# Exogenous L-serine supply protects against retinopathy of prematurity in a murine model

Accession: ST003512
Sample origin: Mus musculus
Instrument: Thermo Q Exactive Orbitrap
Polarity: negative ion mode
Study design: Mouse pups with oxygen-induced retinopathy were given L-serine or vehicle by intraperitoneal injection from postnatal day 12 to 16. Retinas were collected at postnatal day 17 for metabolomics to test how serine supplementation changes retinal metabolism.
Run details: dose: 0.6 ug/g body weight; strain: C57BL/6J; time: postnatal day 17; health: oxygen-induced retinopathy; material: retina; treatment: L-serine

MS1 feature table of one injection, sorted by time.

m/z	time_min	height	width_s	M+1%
338.047	13.64	1.8e4	8	-
611.422	13.64	1.6e4	10	-
306.065	13.67	7.9e4	10	24
482.960	13.67	5.2e4	11	14
272.088	13.67	4.9e4	8	-
90.970	13.67	4.3e4	56	-
131.035	13.67	3.8e4	11	-
554.122	13.67	2.1e4	11	27
78.945	13.67	1.5e4	11	-
610.869	13.67	1.4e4	10	-
175.061	13.67	1.3e4	13	-
120.019	13.69	2.2e4	74	-
194.026	13.69	1.2e4	10	-
154.997	13.71	1.6e4	29	-
293.996	13.71	1.4e4	51	-
294.992	13.73	5.6e4	60	-
396.600	13.73	1.5e4	5	-
362.121	13.73	1.3e4	8	-
277.032	13.75	7.5e4	9	10
379.068	13.75	3.7e4	8	-
359.118	13.75	3.4e4	8	-
217.988	13.75	2.5e4	23	-
125.023	13.75	2.3e4	10	-
320.074	13.75	2.0e4	8	-
141.018	13.75	1.6e4	8	-
530.171	13.75	1.5e4	8	-
318.093	13.75	1.3e4	6	-
380.014	13.75	1.3e4	11	-
147.028	13.77	8.6e4	98	-
190.972	13.77	7.6e4	8	10
367.104	13.77	5.3e4	6	16
361.006	13.77	3.1e4	9	-
201.037	13.77	2.9e4	11	-
283.029	13.77	1.9e4	10	-
181.108	13.77	1.6e4	10	-
226.095	13.77	1.5e4	10	-
366.108	13.77	1.3e4	8	-
235.012	13.77	1.3e4	12	-
154.061	13.80	1.1e5	19	-
221.011	13.80	2.2e4	10	-
299.014	13.80	1.8e4	9	-
110.071	13.80	1.4e4	9	-
99.007	13.80	1.4e4	10	-
163.072	13.82	2.2e4	13	-
132.029	13.82	2.1e4	62	-
111.028	13.82	1.6e4	23	-
96.985	13.82	1.4e4	29	-
362.049	13.82	1.3e4	13	-
319.036	13.84	1.4e4	13	-
266.087	13.86	6.6e4	10	12
193.025	13.86	1.6e4	30	-
117.018	13.88	4.2e4	10	-
134.046	13.90	2.9e4	10	-
145.050	13.92	1.5e4	9	-
274.140	13.94	1.8e4	10	-
94.996	13.94	1.7e4	6	-
358.053	13.94	1.6e4	8	-
111.029	13.94	1.2e4	34	-
190.970	14.01	7.0e4	9	-
422.086	14.01	3.3e4	9	11
404.130	14.01	2.6e4	15	-
134.046	14.03	4.2e4	20	-
341.108	14.03	1.8e4	12	-
127.002	14.03	1.7e4	22	-
426.021	14.03	1.2e4	17	-
503.160	14.05	3.0e4	13	22
260.124	14.05	2.5e4	10	-
383.118	14.07	1.3e4	13	-
121.998	14.07	1.3e4	144	-
94.996	14.09	2.0e4	19	-
328.045	14.11	6.2e4	10	15
203.018	14.14	1.3e4	8	-
87.007	14.16	7.8e4	13	-
216.927	14.16	1.5e4	59	-
94.962	14.18	2.0e4	7	-
176.935	14.20	1.4e4	72	-
196.927	14.20	1.3e4	26	-
194.938	14.20	1.2e4	18	-
320.977	14.22	1.8e4	8	-
204.999	14.22	1.7e4	276	-
274.140	14.25	9.3e4	11	14
190.971	14.25	5.3e4	11	-
118.917	14.25	2.8e4	42	-
131.035	14.27	2.1e4	7	-
130.040	14.27	1.3e4	19	-
432.125	14.29	6.6e4	8	21
143.914	14.29	3.7e4	115	-
145.051	14.29	2.4e4	8	-
344.028	14.29	1.9e4	8	-
163.061	14.29	1.5e4	11	-
740.186	14.31	6.6e4	9	30
369.589	14.31	3.5e4	9	27
254.912	14.31	2.1e4	62	-
94.963	14.31	1.9e4	16	-
497.064	14.31	1.8e4	7	-
254.980	14.31	1.5e4	12	-
85.998	14.34	1.5e4	56	-
87.008	14.36	6.0e4	26	-
140.010	14.47	4.3e4	21	-
239.114	14.47	2.9e4	11	-
